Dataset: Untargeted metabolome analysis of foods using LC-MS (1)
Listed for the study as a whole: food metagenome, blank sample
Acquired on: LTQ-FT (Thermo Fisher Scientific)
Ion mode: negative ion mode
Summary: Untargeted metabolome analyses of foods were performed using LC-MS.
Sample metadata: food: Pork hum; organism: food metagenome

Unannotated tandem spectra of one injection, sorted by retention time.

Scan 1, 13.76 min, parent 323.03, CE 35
    m/z (Th)    Rel. Int.
      211.02          999

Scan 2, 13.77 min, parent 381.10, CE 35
    m/z (Th)    Rel. Int.
      323.18           56
      343.17          999
      344.16          143
      345.22          181

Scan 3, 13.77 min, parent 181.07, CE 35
    m/z (Th)    Rel. Int.
       58.92          129
       70.97          153
       72.96          114
       84.99           72
       87.01           23
       88.85          590
       96.95           48
      100.90          930
      102.92           40
      112.96          330
      114.90          145
      118.88          586
      130.96          362
      142.98          157
      145.13           26
      148.94          127
      160.95           95
      163.06          999

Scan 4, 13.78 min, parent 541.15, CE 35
    m/z (Th)    Rel. Int.
      505.22          999

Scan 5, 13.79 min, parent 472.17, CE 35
    m/z (Th)    Rel. Int.
      343.15          999

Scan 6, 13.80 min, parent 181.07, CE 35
    m/z (Th)    Rel. Int.
       58.95          145
       70.95          161
       72.87          112
       84.95           43
       86.99           35
       88.94          597
       96.87           52
      100.89          866
      102.97           37
      112.99          330
      114.90          144
      118.92          582
      126.95           29
      130.92          241
      142.87          193
      148.89          154
      160.99           75
      163.05          999

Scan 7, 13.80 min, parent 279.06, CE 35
    m/z (Th)    Rel. Int.
       96.84           24
      127.95          999
      210.93           24
      246.94           21
      260.08           51
      261.09           38

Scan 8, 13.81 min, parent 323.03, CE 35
    m/z (Th)    Rel. Int.
      210.97          999

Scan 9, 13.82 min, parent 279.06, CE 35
    m/z (Th)    Rel. Int.
      127.93          999
      260.09           58
      261.07           27

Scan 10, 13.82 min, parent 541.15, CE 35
    m/z (Th)    Rel. Int.
      505.30          999

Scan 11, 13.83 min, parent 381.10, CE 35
    m/z (Th)    Rel. Int.
      323.12           45
      343.15          999
      344.15           98
      345.19          141
      362.86           20

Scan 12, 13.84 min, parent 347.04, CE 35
    m/z (Th)    Rel. Int.
      150.99           49
      190.93           61
      211.13          999
      249.14          167
      279.16          890
      329.35          221

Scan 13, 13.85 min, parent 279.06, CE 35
    m/z (Th)    Rel. Int.
      127.93          999
      260.15          100
      261.13           38

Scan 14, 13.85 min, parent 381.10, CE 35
    m/z (Th)    Rel. Int.
      323.07           39
      343.13          999
      344.16          210
      345.12          129

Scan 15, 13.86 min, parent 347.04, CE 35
    m/z (Th)    Rel. Int.
      150.93           24
      211.02          999
      211.98           32
      278.50           22
      279.21          202
      328.16           26
      329.11           30

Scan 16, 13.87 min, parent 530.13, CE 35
    m/z (Th)    Rel. Int.
      186.00          999
      221.01           22
      238.85           23
      281.03           45
      323.10           20
      350.28           37
      354.21           28
      379.06           63
      384.08           45
      397.11           27
      401.04          117
      418.11           21
      439.92           32
      486.22           57
      491.92           21
      494.08           73
      511.25           68
      512.17           93

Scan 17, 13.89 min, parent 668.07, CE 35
    m/z (Th)    Rel. Int.
      210.96           70
      322.23           61
      323.18          185
      344.01           65
      424.18           39
      458.21           35
      517.21           24
      539.15           26
      556.20           30
      569.21          581
      570.16          999
      650.22           81

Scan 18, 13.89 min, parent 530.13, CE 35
    m/z (Th)    Rel. Int.
      185.97          999
      238.79           24
      384.06           43
      401.03          112
      418.21           48
      485.60           34
      486.36           77
      491.99           40
      493.59           35
      494.34           31
      511.37           57
      512.55           60

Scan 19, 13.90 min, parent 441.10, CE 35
    m/z (Th)    Rel. Int.
      258.97           35
      311.03           22
      311.99           21
      325.32           31
      343.15          999
      365.37           28
      397.24           33
      404.61           24
      405.34           46
      423.21           59

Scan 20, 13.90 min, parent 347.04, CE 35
    m/z (Th)    Rel. Int.
      175.01           23
      193.05           32
      210.94          999
      212.04           39
      242.21           23
      279.11          399
      328.16           21
      329.11           51

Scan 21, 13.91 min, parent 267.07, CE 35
    m/z (Th)    Rel. Int.
      134.92          999
      237.06          406

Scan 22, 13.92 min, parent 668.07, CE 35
    m/z (Th)    Rel. Int.
      210.99           51
      322.09           33
      323.00          200
      344.15           67
      424.03           36
      458.10           28
      538.98           28
      556.20           32
      569.18          409
      570.25          999
      631.93           23
      650.15           49

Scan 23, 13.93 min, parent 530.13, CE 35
    m/z (Th)    Rel. Int.
      185.99          999
      188.02           37
      340.93           47
      347.20           38
      350.11           40
      354.30           23
      400.94          166
      404.82           23
      418.04           90
      440.32           31
      484.04           58
      485.73           53
      486.53           45
      492.18           45
      494.17           92
      495.26           28
      511.42          126
      512.24           82

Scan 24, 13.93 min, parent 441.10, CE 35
    m/z (Th)    Rel. Int.
      290.29           20
      311.06           47
      325.09           33
      343.15          999
      404.86           62
      422.59           26
      423.22          119

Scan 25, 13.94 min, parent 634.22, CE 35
    m/z (Th)    Rel. Int.
      505.26          999
      597.85           33

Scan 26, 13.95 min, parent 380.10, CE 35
    m/z (Th)    Rel. Int.
      343.13          342
      344.16          999

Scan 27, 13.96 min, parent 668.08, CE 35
    m/z (Th)    Rel. Int.
      211.03           46
      322.17           55
      323.12          176
      344.19           74
      424.15           26
      458.16           36
      517.18           21
      527.24           20
      539.04           21
      556.17           28
      569.16          425
      570.16          999
      650.23           62

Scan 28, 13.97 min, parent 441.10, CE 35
    m/z (Th)    Rel. Int.
      325.22           27
      343.13          999
      370.21           24
      372.83           45
      403.21           55
      423.18           66

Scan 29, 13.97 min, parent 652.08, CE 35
    m/z (Th)    Rel. Int.
      211.01          173
      272.98           56
      307.80           79
      322.19          142
      323.08          549
      328.07          133
      346.18           83
      385.03           69
      408.13          202
      419.07          122
      517.11          120
      521.17           65
      523.01          101
      553.13           82
      554.19          999
      614.38           62
      616.00          151
      634.21          166

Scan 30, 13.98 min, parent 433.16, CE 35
    m/z (Th)    Rel. Int.
      281.23           34
      343.22          999
      397.10           68
      414.41           37
      415.09           44

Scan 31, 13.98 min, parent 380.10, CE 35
    m/z (Th)    Rel. Int.
      343.28          220
      344.21          999
      362.11           20

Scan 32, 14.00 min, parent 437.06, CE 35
    m/z (Th)    Rel. Int.
      225.14          193
      256.90          137
      285.04          324
      300.81          133
      306.12          152
      308.22          167
      324.99          457
      353.05          115
      360.89           93
      369.09          613
      378.85          177
      389.09          117
      398.46          104
      400.07          184
      401.10          999
      407.48          141
      418.23          131
      419.09          276

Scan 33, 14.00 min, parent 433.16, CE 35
    m/z (Th)    Rel. Int.
      281.08           22
      343.20          999
      397.02           63
      415.15           36

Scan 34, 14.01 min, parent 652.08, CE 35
    m/z (Th)    Rel. Int.
      211.02          182
      308.09          111
      322.18           37
      323.08          315
      328.11           57
      385.11           40
      389.13           46
      408.12          110
      419.13           60
      505.13           48
      516.23           39
      517.09          121
      522.94           90
      554.22          999
      614.00           51
      615.56           98
      633.30           67
      634.34          131

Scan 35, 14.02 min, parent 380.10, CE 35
    m/z (Th)    Rel. Int.
      343.14          255
      344.19          999

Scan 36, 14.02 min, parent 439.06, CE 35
    m/z (Th)    Rel. Int.
      175.13          181
      238.81          178
      255.91          248
      287.00          186
      307.20          190
      308.33          216
      310.15          150
      311.27          133
      326.78          376
      371.11          398
      379.87          276
      381.02          326
      393.14          174
      400.92          497
      403.12          999
      404.05          417
      420.48          561
      421.26          847

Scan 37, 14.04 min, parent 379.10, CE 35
    m/z (Th)    Rel. Int.
      343.17          999

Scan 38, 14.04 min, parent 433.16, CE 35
    m/z (Th)    Rel. Int.
      281.08           25
      343.19          999
      397.06           63
      415.16           28

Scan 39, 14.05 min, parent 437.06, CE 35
    m/z (Th)    Rel. Int.
      176.05          111
      188.05          105
      239.12          156
      256.94          367
      267.23           97
      285.05          240
      320.54          187
      325.00          394
      341.13          143
      346.11          154
      347.08          140
      369.15          270
      377.06          116
      378.96          180
      398.95          198
      401.01          999
      418.23          169
      419.21          330

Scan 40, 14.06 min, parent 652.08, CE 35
    m/z (Th)    Rel. Int.
      211.02          202
      308.03          112
      322.15           77
      323.18          464
      328.06          117
      385.28           64
      408.13          182
      419.24           92
      505.26           70
      517.23          105
      523.14           87
      540.18           71
      553.64          113
      554.31          999
      613.99           73
      615.84           95
      633.35           57
      634.17          162

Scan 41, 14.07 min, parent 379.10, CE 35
    m/z (Th)    Rel. Int.
      343.15          999

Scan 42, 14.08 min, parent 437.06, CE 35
    m/z (Th)    Rel. Int.
      186.18          175
      188.09          212
      256.99          161
      285.20          300
      301.03          169
      324.50          199
      325.23          153
      338.61          222
      347.21          244
      362.91          143
      365.08          130
      369.25          522
      399.17          315
      400.87          999
      406.37          127
      407.34          124
      418.26          231
      419.08          744

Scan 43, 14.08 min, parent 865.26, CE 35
    m/z (Th)    Rel. Int.
      829.28          999

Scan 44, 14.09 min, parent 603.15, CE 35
    m/z (Th)    Rel. Int.
      220.88           53
      259.01          604
      260.98           38
      325.23           24
      353.77           21
      377.98           25
      452.31           40
      504.68           31
      505.33          999
      512.03           40
      513.27          103
      542.01           45
      559.05           57
      564.94          176
      566.27           38
      567.43           57
      568.42           67
      585.31          175

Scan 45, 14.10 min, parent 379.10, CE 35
    m/z (Th)    Rel. Int.
      343.13          999

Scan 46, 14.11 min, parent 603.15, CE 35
    m/z (Th)    Rel. Int.
      259.08          693
      324.67           24
      471.12           22
      491.09           26
      505.29          999
      513.08           69
      557.12           21
      565.15          118
      566.21           39
      567.20          108
      568.10           33
      584.41           49
      585.32           99
      588.86           22

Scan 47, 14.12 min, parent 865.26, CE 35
    m/z (Th)    Rel. Int.
      829.28          999

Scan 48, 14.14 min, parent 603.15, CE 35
    m/z (Th)    Rel. Int.
      258.36           38
      259.04          736
      423.16           26
      431.14           22
      455.52           59
      475.11           28
      491.21           21
      505.28          999
      513.09           90
      556.95           56
      559.36           33
      564.62           48
      565.24           76
      566.52           58
      567.15          149
      583.02           35
      584.20           75
      585.19          162

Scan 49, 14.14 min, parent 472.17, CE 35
    m/z (Th)    Rel. Int.
      343.15          999
      382.15           26
      428.28           26
      453.93           30

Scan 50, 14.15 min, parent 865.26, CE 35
    m/z (Th)    Rel. Int.
      829.41          999

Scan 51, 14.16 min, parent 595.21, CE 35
    m/z (Th)    Rel. Int.
      251.14           96
      343.23           49
      369.14           25
      505.19          999
      556.89           32
      559.20           62
      576.30           32
      577.07           26

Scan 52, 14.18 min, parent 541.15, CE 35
    m/z (Th)    Rel. Int.
      505.21          999

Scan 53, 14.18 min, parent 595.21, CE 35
    m/z (Th)    Rel. Int.
      251.23          131
      343.27           23
      505.28          999
      559.07           73
      576.51           30
      577.25           32

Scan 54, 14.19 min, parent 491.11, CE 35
    m/z (Th)    Rel. Int.
      145.97          109
      146.95          245
      311.01          111
      323.16          134
      345.08          275
      357.12          140
      379.09          480
      385.22          129
      394.74           92
      401.18          999
      410.98          134
      417.04          136
      423.17          251
      432.98          560
      434.66           99
      452.96          260
      455.01          692
      472.82          463

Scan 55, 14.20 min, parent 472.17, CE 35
    m/z (Th)    Rel. Int.
      343.23          999
      381.89           28
      428.13           26
      436.29           28
      454.01           35

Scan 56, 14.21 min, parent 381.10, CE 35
    m/z (Th)    Rel. Int.
      343.15          999
      344.26          177
      345.26          109

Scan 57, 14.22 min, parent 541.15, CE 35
    m/z (Th)    Rel. Int.
      505.21          999

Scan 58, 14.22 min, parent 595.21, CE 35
    m/z (Th)    Rel. Int.
      251.14          145
      343.18           35
      369.14           30
      505.31          999
      559.02           69
      576.48           20
      577.25           23

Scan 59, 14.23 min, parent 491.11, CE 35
    m/z (Th)    Rel. Int.
      146.03          128
      146.97          439
      251.28          185
      314.26          110
      317.30          131
      370.29          116
      379.18          320
      385.20          447
      401.13          999
      416.88          158
      424.12          150
      431.13          149
      433.00          306
      435.02          145
      447.10          145
      452.98          202
      454.95          505
      473.22          457

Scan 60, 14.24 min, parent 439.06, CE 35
    m/z (Th)    Rel. Int.
      174.98          165
      191.08          169
      201.11          145
      238.80          151
      259.01          257
      326.38          223
      327.16          315
      348.85          224
      367.12          194
      371.03          359
      380.60          165
      393.13          400
      395.20          260
      401.05          841
      402.42          222
      403.17          900
      420.05          367
      421.04          999

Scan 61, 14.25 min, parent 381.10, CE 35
    m/z (Th)    Rel. Int.
      343.18          999
      344.20          148
      345.16          130

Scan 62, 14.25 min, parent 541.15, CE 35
    m/z (Th)    Rel. Int.
      505.26          999

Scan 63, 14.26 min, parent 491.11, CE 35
    m/z (Th)    Rel. Int.
      145.87          108
      146.94          406
      343.95           73
      347.34           81
      371.31           67
      379.02          253
      385.05          234
      401.15          999
      419.32          106
      423.05          130
      430.68          105
      433.15          306
      435.91          155
      446.35          155
      452.99          169
      454.99          370
      473.04          240
      474.06          113

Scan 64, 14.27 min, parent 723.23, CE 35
    m/z (Th)    Rel. Int.
      259.22           65
      361.13          143
      378.92          999
      529.16           61
      538.17           70
      542.93           61
      560.67           66
      592.98          119
      594.21           77
      603.15           69
      607.34          107
      625.04          156
      632.59          124
      633.25           75
      677.14          101
      685.14          309
      687.06          577
      705.14          205

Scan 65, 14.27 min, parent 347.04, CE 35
    m/z (Th)    Rel. Int.
      150.94           29
      193.09           22
      210.95          999
      226.12           31
      234.89           29
      242.05          105
      272.89           34
      303.05           32
      310.84           78
      329.04           35

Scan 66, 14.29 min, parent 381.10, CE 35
    m/z (Th)    Rel. Int.
      343.18          999
      344.19          273
      345.13          115

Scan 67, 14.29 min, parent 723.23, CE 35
    m/z (Th)    Rel. Int.
      217.01           45
      259.27          102
      349.06           52
      378.99          999
      381.10           52
      507.09           41
      594.65          132
      603.23           47
      627.30           81
      633.05          218
      648.87           71
      649.53           58
      673.90           76
      677.22          122
      685.05          217
      686.59          311
      687.22          328
      705.20          225

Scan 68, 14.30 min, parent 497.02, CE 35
    m/z (Th)    Rel. Int.
      154.83          999
      225.26          168
      319.00          205
      323.10          171
      379.07          191
      381.23          127
      386.99          180
      408.89          123
      423.28          133
      430.93          320
      442.04          106
      442.68          556
      455.37          146
      462.46          169
      463.17          538
      464.21           85
      481.19          222
      489.75          333

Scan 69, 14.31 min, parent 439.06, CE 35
    m/z (Th)    Rel. Int.
      175.04           90
      190.80          170
      258.96          227
      277.20          113
      327.00          277
      335.08          106
      348.03          101
      349.08          151
      370.97          409
      375.86          101
      378.20          117
      379.16          137
      393.11          227
      401.12          401
      402.40          167
      403.16          999
      420.42          227
      421.08          455

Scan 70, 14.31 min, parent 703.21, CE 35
    m/z (Th)    Rel. Int.
      359.00           27
      665.24           31
      667.27          999

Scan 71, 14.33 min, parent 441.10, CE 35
    m/z (Th)    Rel. Int.
      218.10           44
      343.22          999
      367.03           25
      403.01           36
      405.05           41
      422.16           25
      423.14           87

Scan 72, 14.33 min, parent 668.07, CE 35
    m/z (Th)    Rel. Int.
      210.95           69
      322.01           28
      323.13          191
      344.13           69
      385.16           28
      424.08           58
      458.23           30
      517.14           34
      569.25          134
      570.21          999
      631.95           26
      650.17           73

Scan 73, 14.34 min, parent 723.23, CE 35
    m/z (Th)    Rel. Int.
      259.09           40
      361.06           51
      379.01          999
      525.07           35
      561.02           50
      591.03           58
      591.92           94
      603.09           60
      625.12          213
      632.93           68
      648.88           51
      654.95           51
      684.93          482
      686.69          376
      687.42           84
      702.96           48
      705.18          288
      706.25           92

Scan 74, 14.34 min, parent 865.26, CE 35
    m/z (Th)    Rel. Int.
      485.17           21
      829.32          999
      830.34          516
      831.29          406
